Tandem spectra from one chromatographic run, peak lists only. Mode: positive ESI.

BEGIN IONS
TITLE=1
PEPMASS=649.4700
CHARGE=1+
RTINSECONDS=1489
147.1173 3
189.1643 2
190.1677 1
291.1151 2
292.1181 1
347.1779 8
348.1812 9
349.1835 1
385.2305 2
386.2334 3
403.2407 2
404.2437 3
441.2929 13
442.2959 28
443.2993 6
592.4008 10
593.4042 3
649.4673 100
END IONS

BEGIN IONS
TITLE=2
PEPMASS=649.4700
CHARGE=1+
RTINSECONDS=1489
347.2146 5
348.2575 5
385.2759 7
386.2764 10
441.3553 48
442.3399 100
443.2936 19
591.6246 5
592.4818 38
593.4481 11
END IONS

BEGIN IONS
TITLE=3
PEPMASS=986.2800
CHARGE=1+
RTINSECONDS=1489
281.0467 35
282.0245 35
283.0314 68
284.0263 30
285.0581 24
343.0005 25
356.1380 23
357.0674 37
358.1106 30
359.0748 26
430.1706 39
431.1089 100
432.1375 61
433.1033 70
434.0918 23
504.1917 23
505.1843 62
506.1563 63
507.1706 72
508.1685 27
968.4941 25
969.4022 27
END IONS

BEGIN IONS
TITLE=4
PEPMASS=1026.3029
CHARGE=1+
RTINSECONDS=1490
281.0373 37
340.9981 31
355.1217 81
359.1689 25
415.1067 16
429.1480 100
503.2262 24
804.0684 19
837.7313 15
868.4504 21
911.3735 15
938.0279 33
938.9625 22
940.8410 26
941.6443 18
963.8452 17
966.2986 30
967.2686 22
968.4448 23
1007.8609 71
1008.9872 55
1019.8831 20
END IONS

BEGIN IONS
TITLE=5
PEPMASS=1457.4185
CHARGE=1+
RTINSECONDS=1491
355.1115 33
356.1786 11
429.2308 33
430.1627 13
503.1378 23
583.2095 11
865.5948 12
871.6719 11
879.6603 10
883.5894 25
897.6248 21
1232.9351 14
1247.0494 24
1261.1545 13
1321.1071 13
1335.2571 74
1351.1772 28
1407.7991 37
1408.5665 11
1409.2330 100
1422.0626 10
1423.3287 51
END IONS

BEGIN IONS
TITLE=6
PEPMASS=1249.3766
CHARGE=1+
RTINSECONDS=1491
149.0448 4
163.0608 5
207.0691 4
223.0641 12
225.0431 4
237.0796 100
238.0805 19
239.0765 11
281.0496 3
311.0987 5
END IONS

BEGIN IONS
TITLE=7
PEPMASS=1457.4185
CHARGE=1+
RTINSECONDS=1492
341.0955 7
355.0149 54
356.0941 23
371.0415 8
429.2068 62
430.1965 27
503.0981 31
504.1603 11
577.1290 11
839.6375 6
865.5629 11
869.6030 7
871.5142 10
879.7073 7
883.5562 11
885.5592 15
1153.8386 7
1369.0171 6
1406.9303 28
1407.7749 45
1408.4719 100
1422.4053 29
END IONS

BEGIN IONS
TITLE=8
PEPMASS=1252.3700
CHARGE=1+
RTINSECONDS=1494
163.0590 6
207.0675 6
223.0634 9
237.0797 100
238.0798 41
239.0766 30
301.3027 5
343.8555 6
414.9740 5
578.5875 6
656.3058 6
681.9308 6
1000.9904 5
1127.8151 7
END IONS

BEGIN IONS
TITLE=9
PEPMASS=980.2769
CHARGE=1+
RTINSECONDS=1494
147.0659 18
149.0450 81
167.0558 15
207.0322 16
221.0846 96
225.0435 64
239.0954 27
267.0004 9
281.0512 90
285.0099 34
295.1032 7
299.0622 82
324.9862 7
326.9662 8
341.0182 89
344.9766 19
355.0705 100
359.0290 87
400.9852 19
415.0378 48
418.9948 8
429.0895 31
END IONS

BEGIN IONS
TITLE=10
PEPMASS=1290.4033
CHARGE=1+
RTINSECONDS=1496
340.6536 11
453.2824 13
543.3907 16
562.5978 18
565.6857 10
702.0051 47
716.5836 21
726.5772 23
789.0796 26
851.9219 59
920.2031 26
974.2224 26
1025.8322 9
1103.0079 13
1146.2209 25
1230.7886 100
1233.7363 58
1243.9580 28
1244.8583 17
1272.0865 86
END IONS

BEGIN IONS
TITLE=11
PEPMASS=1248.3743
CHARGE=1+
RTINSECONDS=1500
106.1168 5
110.0328 5
158.8737 5
171.9650 5
171.9948 5
218.1552 6
223.0642 11
237.0797 100
238.0807 17
239.0774 10
310.0593 5
361.4005 5
568.3490 5
677.9570 6
822.3279 5
919.3484 5
END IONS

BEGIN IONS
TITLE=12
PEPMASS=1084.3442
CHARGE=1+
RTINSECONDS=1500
237.0850 100
281.1061 4
311.0799 24
341.0780 5
355.1220 14
369.1388 4
371.0541 10
385.1538 10
429.1295 8
445.1040 8
459.1823 8
503.1204 6
519.0470 4
533.2363 4
607.2149 8
681.2816 11
755.3198 6
829.2041 11
903.3532 4
1027.6663 5
1028.7303 5
1052.5546 5
END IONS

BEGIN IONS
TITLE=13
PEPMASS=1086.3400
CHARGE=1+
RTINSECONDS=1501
237.0689 100
238.1010 27
239.0263 16
281.0922 5
311.1246 12
312.1552 6
313.1888 7
355.1096 10
357.1686 5
371.1354 7
385.2144 4
429.0985 7
445.1498 7
459.2316 5
607.2873 6
608.2589 5
609.3087 8
683.2900 5
831.3453 8
905.3405 6
979.3398 6
1054.4270 6
END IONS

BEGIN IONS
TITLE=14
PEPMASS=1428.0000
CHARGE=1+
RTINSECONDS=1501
95.0854 6
103.9060 6
121.0999 6
164.1356 6
190.8584 5
256.9600 12
271.2213 6
274.9698 100
275.9720 10
276.9735 15
566.8149 5
573.6425 6
575.5049 13
576.5087 38
577.5110 40
578.5098 16
606.3845 6
698.4810 6
866.0594 6
923.9170 6
989.8614 6
1330.5834 5
END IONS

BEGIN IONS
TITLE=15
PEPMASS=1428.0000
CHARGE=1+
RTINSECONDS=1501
575.5444 25
576.5063 26
577.5672 22
578.5994 11
603.6899 7
822.4807 9
823.5782 13
824.6027 8
833.6161 5
834.7451 6
835.6021 5
847.5942 5
849.5863 28
850.5734 80
851.5577 100
852.6128 63
853.5319 22
877.5924 4
878.5288 11
879.6531 14
880.6560 9
1410.1982 4
END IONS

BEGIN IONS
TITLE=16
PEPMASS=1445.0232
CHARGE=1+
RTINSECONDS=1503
565.1798 17
575.6677 23
847.6293 13
849.7454 25
850.6221 10
851.5864 22
852.6863 34
853.6489 49
867.7024 9
869.7601 11
870.5735 12
871.6031 100
875.8301 10
877.5472 12
878.7388 15
879.6003 21
1356.2041 8
1357.1910 10
1409.4976 10
1412.2959 18
1424.1045 14
1426.4448 18
END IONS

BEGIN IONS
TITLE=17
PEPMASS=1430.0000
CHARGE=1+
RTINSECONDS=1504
566.1086 29
575.6210 43
576.6585 53
583.4674 29
836.5636 43
837.6110 51
848.5703 58
849.5940 33
851.7980 56
852.7010 57
853.6182 90
854.6637 49
855.6477 32
865.6852 33
867.7314 27
1172.9371 33
1342.1929 33
1397.3346 40
1411.2969 50
1412.3025 100
1413.2124 42
1422.0820 27
END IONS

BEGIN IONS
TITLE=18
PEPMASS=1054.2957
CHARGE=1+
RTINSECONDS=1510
149.0450 75
221.0845 88
222.0852 18
225.0432 59
239.0951 34
266.9989 15
281.0513 89
282.0518 28
285.0099 39
286.0096 12
299.0623 77
300.0626 19
341.0179 55
342.0185 24
344.9760 19
355.0703 100
356.0709 47
359.0292 52
360.0294 22
400.9851 17
415.0372 30
416.0383 19
END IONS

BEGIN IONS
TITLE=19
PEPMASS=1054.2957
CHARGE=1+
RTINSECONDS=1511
147.0660 11
149.0452 60
167.0557 10
207.0326 12
209.0119 4
221.0848 77
225.0434 50
239.0954 29
266.9993 14
281.0516 80
285.0101 37
299.0623 64
326.9668 8
341.0183 55
344.9771 17
355.0708 100
359.0291 49
400.9854 18
415.0374 32
418.9958 6
429.0898 13
475.0048 6
END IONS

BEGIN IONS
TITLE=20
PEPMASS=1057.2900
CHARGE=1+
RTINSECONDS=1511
149.0450 97
221.0845 100
222.0847 46
225.0434 67
239.0951 35
281.0512 88
282.0517 45
283.0488 29
285.0105 35
299.0620 65
300.0626 41
301.0600 29
341.0176 42
342.0182 31
343.0149 29
355.0707 81
356.0706 66
357.0678 54
359.0284 43
360.0295 25
361.0253 23
415.0365 27
END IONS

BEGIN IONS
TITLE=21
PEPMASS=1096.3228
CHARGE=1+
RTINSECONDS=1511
309.3696 47
362.4269 29
375.2754 24
412.0343 38
473.1419 50
747.7761 32
829.6902 29
837.7112 25
867.8479 100
883.5745 26
889.3463 27
946.8719 24
955.8186 38
968.0208 41
1012.1919 51
1053.0967 25
1056.8398 28
1061.5934 43
1075.0112 26
1077.2538 33
1079.2694 62
1080.1241 29
END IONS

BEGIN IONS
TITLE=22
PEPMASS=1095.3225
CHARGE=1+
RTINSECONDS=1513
429.1703 63
495.3400 19
561.3459 19
613.4292 29
640.6664 26
671.3513 29
787.8655 22
879.8514 17
893.6202 20
897.7361 20
898.9154 51
917.0209 42
936.3071 31
965.6525 19
966.8311 33
1060.1893 22
1076.1288 97
1076.8680 42
1078.1823 62
1079.0548 100
1079.9730 22
1087.5161 32
END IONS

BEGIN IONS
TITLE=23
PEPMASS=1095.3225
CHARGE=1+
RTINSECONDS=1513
575.6089 43
578.5414 37
720.6025 68
820.8298 30
822.3514 29
829.8711 34
872.6689 27
922.3474 31
945.0876 53
1023.0625 59
1035.4218 31
1037.3557 28
1039.5168 29
1054.7896 33
1059.5118 74
1060.3353 42
1061.7251 27
1075.5935 100
1076.2922 56
1077.0898 87
1078.0167 86
1090.6917 47
END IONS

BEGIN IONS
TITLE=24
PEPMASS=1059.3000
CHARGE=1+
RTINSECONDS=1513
281.0239 19
282.0125 17
283.0671 22
283.9860 10
342.9631 10
355.0734 41
356.0536 45
357.0491 64
358.0696 34
359.0506 16
429.0528 12
430.0980 19
431.0735 26
432.0652 23
433.1137 11
503.1065 9
504.1059 11
505.1064 20
506.1009 22
507.1077 13
1042.1616 17
1059.3038 100
END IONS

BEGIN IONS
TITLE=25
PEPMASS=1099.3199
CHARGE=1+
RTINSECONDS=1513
403.6544 39
461.2920 23
593.2709 39
735.6957 30
797.4847 34
830.6478 32
857.7689 62
954.6948 28
962.9248 37
1011.2166 25
1019.5844 58
1024.6194 26
1025.8142 42
1036.8181 64
1039.6069 36
1056.3999 52
1063.0017 44
1071.6279 25
1080.7361 23
1082.2489 100
1085.4172 34
1095.9385 29
END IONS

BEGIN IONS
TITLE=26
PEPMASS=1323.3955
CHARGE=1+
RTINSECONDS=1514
119.9332 5
156.1586 4
160.9210 3
163.0604 10
207.0708 6
223.0633 12
225.0431 7
237.0793 100
238.0802 20
239.0759 9
346.2325 4
380.3531 4
388.9564 4
430.3253 4
552.9970 4
667.4143 4
693.0017 4
833.3439 4
942.4174 4
1151.7338 4
1215.8093 4
1319.1483 4
END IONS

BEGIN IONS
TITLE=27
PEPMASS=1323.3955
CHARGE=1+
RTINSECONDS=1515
149.0452 3
163.0614 5
207.0692 5
223.0639 13
225.0444 4
237.0795 100
238.0803 18
281.0526 4
END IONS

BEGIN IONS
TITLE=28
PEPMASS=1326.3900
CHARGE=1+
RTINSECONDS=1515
111.0734 5
117.8855 5
149.0457 7
223.0644 18
224.0641 7
225.0526 5
228.1693 5
237.0797 100
238.0808 31
239.0760 32
282.0424 6
318.9756 6
320.2993 5
322.2394 7
380.7578 5
405.8243 5
530.5038 6
599.2740 5
1007.2678 6
1203.4775 6
END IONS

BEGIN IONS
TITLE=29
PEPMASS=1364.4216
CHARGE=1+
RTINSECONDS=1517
535.1757 59
766.5712 76
815.5944 74
893.1523 23
933.9888 68
987.2643 52
1026.1022 93
1027.3763 79
1094.9456 20
1173.9542 52
1225.9497 96
1251.3143 15
1260.9608 48
1280.8995 28
1305.1086 25
1307.1969 40
1322.6857 65
1323.9073 50
1330.9633 64
1347.7930 100
1348.4707 56
1352.5551 22
END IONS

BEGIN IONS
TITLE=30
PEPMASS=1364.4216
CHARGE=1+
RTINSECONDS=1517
581.4974 19
819.6371 19
835.8357 14
961.7993 7
996.2161 8
1060.1250 10
1070.0671 10
1127.9110 16
1148.4767 22
1191.9860 28
1234.4841 17
1258.2260 11
1262.8873 14
1275.2928 16
1279.0537 13
1280.2191 26
1305.2301 8
1313.9199 22
1321.1805 20
1345.6395 40
1346.2974 34
1364.4196 100
END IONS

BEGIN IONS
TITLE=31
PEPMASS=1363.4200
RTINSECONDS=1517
804.4937 15
809.9397 24
831.7532 19
987.6354 25
994.6709 22
1054.3412 100
1061.8452 23
1079.5360 39
1083.8740 47
1126.6044 37
1277.8668 44
1288.1736 41
1300.9086 48
1303.1852 19
1312.7288 19
1314.0320 30
1320.1758 40
1321.1149 22
1322.5222 21
1327.1185 25
1331.6274 18
1345.1194 69
END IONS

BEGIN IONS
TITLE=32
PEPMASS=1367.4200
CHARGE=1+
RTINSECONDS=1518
281.1731 17
325.0417 22
341.1824 20
355.1154 100
370.8308 15
428.9050 46
445.1795 15
446.2587 27
503.3090 14
871.7864 15
877.7594 18
984.0094 18
1054.6670 13
1058.8777 25
1246.3517 36
1279.0161 21
1281.6964 16
1308.9014 21
1313.1522 13
1322.6862 28
1348.9309 13
1349.9519 34
END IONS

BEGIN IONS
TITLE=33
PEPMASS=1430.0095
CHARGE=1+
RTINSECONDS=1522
575.6650 20
576.5901 20
577.6334 31
578.6655 28
579.6661 15
580.7552 7
603.7200 12
823.5974 7
824.7611 10
825.7528 8
834.5878 6
849.4904 16
850.5627 47
851.5626 83
852.5455 100
853.6594 83
854.5852 62
855.6356 14
879.7703 14
880.7545 6
881.5664 9
1411.3490 9
END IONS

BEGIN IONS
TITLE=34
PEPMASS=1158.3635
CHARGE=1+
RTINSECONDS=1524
90.9238 3
99.0577 3
112.1180 5
207.0710 5
223.0640 6
225.0424 6
237.0797 100
238.0803 19
312.0988 4
319.0075 5
411.2884 4
446.4216 4
572.3479 4
982.5479 4
1099.2804 4
END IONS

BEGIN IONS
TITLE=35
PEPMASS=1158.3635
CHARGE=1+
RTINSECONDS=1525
237.0721 100
238.1702 27
281.0650 14
311.2350 31
312.1030 20
355.1408 22
371.2032 21
385.1051 18
429.2045 13
430.1862 9
445.2041 11
459.2204 11
460.1588 10
503.2950 9
534.0790 10
681.3539 11
682.3833 12
829.5499 9
1052.5137 11
1071.0729 11
1127.4556 9
1141.1475 14
END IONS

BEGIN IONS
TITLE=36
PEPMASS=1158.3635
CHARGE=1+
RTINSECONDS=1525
178.0692 3
195.9940 4
221.0827 5
223.0644 12
237.0797 100
252.8845 4
282.7024 4
289.9537 4
374.4098 4
434.4944 3
692.9307 4
742.7743 4
818.6696 4
1072.6383 4
1124.2681 4
END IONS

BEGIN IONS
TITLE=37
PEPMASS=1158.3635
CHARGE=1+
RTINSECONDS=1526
237.0477 100
281.0886 15
311.1522 48
341.0055 10
355.1030 34
371.1249 24
385.1578 21
429.0816 18
445.1886 14
459.1763 15
503.1482 9
533.2141 12
607.1237 22
681.2350 29
755.2896 19
829.3254 18
903.3895 28
977.3300 19
1051.2329 12
1125.4580 9
1139.9479 13
1140.8230 8
END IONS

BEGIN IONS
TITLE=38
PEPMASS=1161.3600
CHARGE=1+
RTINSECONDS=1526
237.0869 100
238.0797 73
239.0131 40
281.0853 17
311.1929 39
312.0893 29
355.2475 19
357.1594 14
372.2316 17
385.4464 16
388.1499 15
460.2150 15
607.2735 16
608.2238 14
609.3982 15
610.2920 16
684.2696 17
1073.1807 23
1102.1235 15
1129.0649 21
1142.9938 38
1144.0886 15
END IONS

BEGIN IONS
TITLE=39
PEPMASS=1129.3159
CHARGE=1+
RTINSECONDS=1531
147.0659 16
149.0452 81
221.0847 100
222.0854 18
225.0435 72
239.0954 36
266.9992 17
281.0516 69
282.0519 21
285.0101 44
299.0623 66
300.0627 19
341.0182 62
342.0188 25
343.0178 17
355.0707 78
356.0712 32
357.0689 28
359.0292 57
360.0291 24
361.0272 18
415.0378 24
END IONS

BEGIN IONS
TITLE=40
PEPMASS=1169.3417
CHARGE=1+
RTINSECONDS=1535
618.6066 64
835.7750 41
872.6121 32
903.9469 26
914.1280 17
968.7388 22
993.9728 32
1080.0924 59
1118.2991 94
1126.1521 31
1127.7429 40
1128.5062 99
1130.2507 54
1132.9612 100
1143.7518 50
1150.5106 12
1151.6434 19
1153.1871 35
1159.7646 46
END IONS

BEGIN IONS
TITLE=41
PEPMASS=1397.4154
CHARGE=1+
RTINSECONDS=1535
106.8684 3
110.1396 3
207.0697 6
223.0647 17
224.9734 4
225.0390 4
237.0796 100
238.0800 18
239.0768 7
258.2594 4
281.0519 4
305.2820 3
311.0981 6
329.2710 3
518.4271 4
562.5577 4
711.7925 4
712.6229 3
728.2894 4
762.8234 4
1193.7031 4
1363.0906 4
END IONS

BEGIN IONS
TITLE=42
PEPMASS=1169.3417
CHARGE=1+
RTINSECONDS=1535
258.2489 33
603.4999 78
632.4801 34
709.7600 61
713.6291 24
746.4207 28
756.8564 33
782.8013 40
816.4100 30
835.4340 29
913.5902 27
991.9847 36
1081.9225 26
1108.9945 83
1111.8104 67
1113.9526 26
1125.2649 100
1130.6742 29
1135.3445 57
1149.5376 43
1152.6213 45
1153.3704 55
END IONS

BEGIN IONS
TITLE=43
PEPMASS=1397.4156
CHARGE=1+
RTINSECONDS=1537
120.9743 3
163.0623 4
206.9831 3
207.0688 8
223.0644 17
237.0795 100
238.0804 19
241.2319 4
272.7915 3
281.0532 4
311.0981 5
503.3855 3
591.3363 3
610.6697 3
728.4648 3
944.2445 3
1074.9459 4
1303.8644 3
END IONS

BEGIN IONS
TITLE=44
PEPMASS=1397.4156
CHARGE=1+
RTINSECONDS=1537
1052.5060 3
1125.3954 4
1126.4935 11
1346.9000 12
1347.8790 30
1348.5385 100
END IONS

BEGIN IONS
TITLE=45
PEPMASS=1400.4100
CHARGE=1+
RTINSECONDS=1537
1127.3169 3
1128.6332 5
1129.4950 6
1349.9042 12
1350.8942 34
1351.6191 100
END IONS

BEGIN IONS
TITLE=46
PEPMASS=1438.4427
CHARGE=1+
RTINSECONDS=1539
561.6109 8
575.7359 21
577.7628 9
589.5519 42
603.5353 12
611.5492 12
837.6843 44
844.8606 11
849.5292 29
851.6091 100
863.6680 67
864.7266 18
865.7490 57
877.8315 16
1301.1111 7
1366.0869 16
1368.7422 8
1382.1169 23
1402.6476 24
1403.8833 11
1420.7731 12
1422.2981 16
END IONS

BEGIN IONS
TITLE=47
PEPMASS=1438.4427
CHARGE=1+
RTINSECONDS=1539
589.5446 22
592.7312 36
719.5916 33
837.7787 26
843.5999 100
849.5765 46
860.9563 32
861.6807 65
863.4934 54
871.5909 47
877.7129 42
904.3562 36
973.0148 24
1035.9913 30
1182.0176 23
1292.4623 22
1313.3546 22
1378.1226 18
1387.7133 27
1392.2787 44
1420.5900 82
1421.6693 31
END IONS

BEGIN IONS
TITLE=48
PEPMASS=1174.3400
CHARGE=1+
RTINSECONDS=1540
281.0853 23
325.1622 20
341.1615 29
355.2834 52
429.1426 31
503.3329 18
647.9456 23
653.9140 17
826.6913 21
858.3061 24
869.9388 21
946.3547 34
1065.2264 23
1086.3083 18
1096.3932 22
1124.7715 24
1131.3534 23
1138.4044 28
1139.3601 48
1144.9761 40
1156.2018 100
1157.0775 38
END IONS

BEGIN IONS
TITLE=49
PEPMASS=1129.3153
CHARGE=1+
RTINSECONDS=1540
149.0450 99
207.0324 17
221.0847 100
222.0847 18
225.0436 78
239.0951 43
281.0517 88
282.0515 26
283.0507 16
285.0103 55
299.0619 73
300.0628 30
341.0182 73
342.0184 22
343.0180 18
355.0707 75
356.0704 33
357.0688 31
359.0294 66
360.0295 29
361.0256 19
415.0371 21
END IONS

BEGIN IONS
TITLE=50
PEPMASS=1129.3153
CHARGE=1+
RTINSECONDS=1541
147.0656 14
149.0450 75
221.0846 100
222.0851 18
225.0434 73
239.0951 36
266.9998 14
281.0515 65
282.0521 19
285.0097 40
299.0623 70
300.0637 22
341.0179 60
342.0183 27
344.9760 19
355.0707 80
356.0707 38
359.0287 57
360.0298 31
400.9859 17
415.0370 19
416.0378 13
END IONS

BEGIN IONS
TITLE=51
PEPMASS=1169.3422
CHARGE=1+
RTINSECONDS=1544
599.4653 16
666.3832 22
801.8975 17
830.8873 19
838.3900 17
866.1149 18
899.6313 20
993.9099 24
1009.0708 18
1010.0558 21
1016.5122 14
1044.9669 14
1048.2526 14
1066.2531 19
1084.8939 14
1110.2739 44
1114.0627 72
1115.0371 28
1146.8436 17
1152.0846 100
1153.1639 69
1154.2557 21
END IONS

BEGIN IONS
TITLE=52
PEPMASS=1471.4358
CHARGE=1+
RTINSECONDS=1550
877.4471 10
1201.3982 8
1422.0374 4
1422.7358 23
1423.3944 100
END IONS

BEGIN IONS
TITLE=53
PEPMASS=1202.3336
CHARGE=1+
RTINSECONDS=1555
147.0657 13
149.0451 67
167.0551 11
207.0325 20
209.0120 8
221.0844 87
225.0433 86
239.0949 32
267.0004 19
281.0515 100
285.0105 47
299.0617 78
324.9881 7
326.9644 10
341.0182 74
344.9772 21
355.0710 84
359.0293 73
400.9854 22
415.0370 26
418.9942 9
429.0898 13
END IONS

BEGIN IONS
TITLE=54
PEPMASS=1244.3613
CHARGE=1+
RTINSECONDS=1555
487.0662 21
827.5852 27
897.0223 23
907.4497 22
960.9827 7
982.4551 17
1171.3832 61
1192.0201 12
1210.3695 17
1213.8256 18
1217.2795 20
1226.9526 44
1227.9139 100
1236.9971 15
END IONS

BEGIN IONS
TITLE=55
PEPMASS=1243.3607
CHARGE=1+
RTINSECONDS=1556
381.3362 38
383.3413 43
397.4546 27
599.9078 9
621.4494 21
694.5940 25
890.7816 22
898.3058 23
910.8883 14
946.7800 27
978.0214 18
1112.2994 22
1193.4275 8
1194.5625 32
1195.7123 39
1205.6522 6
1208.5277 100
1210.6166 33
1227.3336 72
1239.1162 19
END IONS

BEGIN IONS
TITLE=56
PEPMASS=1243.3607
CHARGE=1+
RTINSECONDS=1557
478.4816 13
550.5390 17
639.8442 13
795.9320 11
831.7122 19
872.8611 17
897.6312 21
965.9704 14
976.2701 11
1045.7755 12
1109.1854 19
1157.6509 30
1180.3503 12
1182.0215 16
1185.4076 13
1206.9597 10
1208.4647 14
1210.9537 35
1221.7803 25
1224.9291 100
1226.0251 99
1231.4908 12
END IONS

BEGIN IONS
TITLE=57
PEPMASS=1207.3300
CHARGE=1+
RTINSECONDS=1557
281.1012 11
282.1032 5
283.1306 7
341.0509 6
342.1018 5
343.0341 7
355.0808 13
356.0605 11
357.1602 9
358.1682 8
429.0882 19
430.1693 15
431.1077 25
432.0924 12
433.1602 10
503.0681 6
504.2769 9
505.2216 16
506.1459 7
507.1891 9
1190.2926 14
1207.3359 100
END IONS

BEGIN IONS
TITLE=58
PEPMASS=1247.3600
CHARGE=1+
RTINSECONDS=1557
356.2432 31
764.7217 18
905.6611 28
935.5089 21
990.1357 44
1059.1526 25
1073.1669 33
1113.6049 25
1151.7562 31
1159.2037 96
1184.5209 27
1187.9252 100
1188.7974 33
1204.1438 24
1208.0264 44
1210.2450 87
1211.8052 32
1217.6980 54
1227.0146 40
1229.2970 36
1230.5798 44
1245.6473 39
END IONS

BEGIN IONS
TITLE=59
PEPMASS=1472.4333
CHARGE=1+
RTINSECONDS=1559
877.6270 12
878.6343 11
1127.4624 6
1128.5618 5
1194.9852 4
1216.8660 5
1301.4326 3
1352.4773 3
1385.1454 10
1413.6207 4
1415.3304 6
1422.8602 12
1424.3802 100
1441.8010 4
1443.9910 5
1453.8179 4
1455.6708 5
1456.7932 4
END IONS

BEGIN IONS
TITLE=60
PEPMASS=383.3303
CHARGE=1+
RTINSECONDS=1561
81.0972 5
95.0966 7
107.1419 6
123.0961 8
137.1084 7
157.1007 13
163.0883 9
175.0921 5
191.2119 7
239.2167 7
243.2862 5
247.2448 11
253.1936 16
281.1969 6
295.3139 10
309.3044 8
323.2364 19
325.1295 9
327.0956 37
337.3374 7
347.2707 9
365.2745 100
END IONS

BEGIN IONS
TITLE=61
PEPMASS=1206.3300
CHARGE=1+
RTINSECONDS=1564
281.1611 31
282.1642 17
283.0538 34
325.0096 15
327.0801 21
341.1317 23
342.0926 13
355.0934 57
356.0009 30
357.1890 58
358.1584 18
417.0854 13
429.1650 43
430.2668 62
431.1904 100
432.2493 23
503.1898 17
504.0842 21
505.2201 12
507.1970 13
1118.8810 12
1188.6821 23
END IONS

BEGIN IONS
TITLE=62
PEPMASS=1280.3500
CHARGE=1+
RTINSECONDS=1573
281.0149 44
282.1121 22
283.1319 16
326.9658 21
341.1131 42
342.1412 28
343.1725 31
355.0870 100
356.1112 68
357.1773 94
358.2227 23
359.1949 23
429.0906 68
430.1884 60
431.1727 81
432.0972 25
433.1651 22
503.1669 44
504.1212 43
505.1349 73
506.1654 22
1263.3748 18
END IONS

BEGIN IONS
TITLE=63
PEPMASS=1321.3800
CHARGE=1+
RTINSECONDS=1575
534.9238 53
653.8365 30
695.7407 36
784.4372 23
945.7483 28
984.1812 32
1068.7625 38
1178.5153 100
1193.6833 35
1205.1899 44
1263.7784 23
1268.2660 19
1285.2700 96
1289.3539 63
1290.8405 56
1293.6047 47
1303.1818 57
1304.2349 56
1306.7815 43
1307.9468 18
1308.7550 91
1312.4346 25
END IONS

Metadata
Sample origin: Homo sapiens
MS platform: LTQ Orbitrap Velos
Preparation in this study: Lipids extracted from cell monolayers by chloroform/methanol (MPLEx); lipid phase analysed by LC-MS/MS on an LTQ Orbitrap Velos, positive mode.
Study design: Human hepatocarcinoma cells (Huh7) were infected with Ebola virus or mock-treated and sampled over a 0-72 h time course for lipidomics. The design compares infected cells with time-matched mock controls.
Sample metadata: time: 24 h; material: hepatocarcinoma cell line cells; treatment: Ebola virus infection; extract: chloroform/methanol lipid phase (MPLEx); method: lipidomics LC-MS/MS positive mode, LTQ Orbitrap Velos
Title: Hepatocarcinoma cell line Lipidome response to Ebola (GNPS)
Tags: omics, lipidomics, Ebola
Accession: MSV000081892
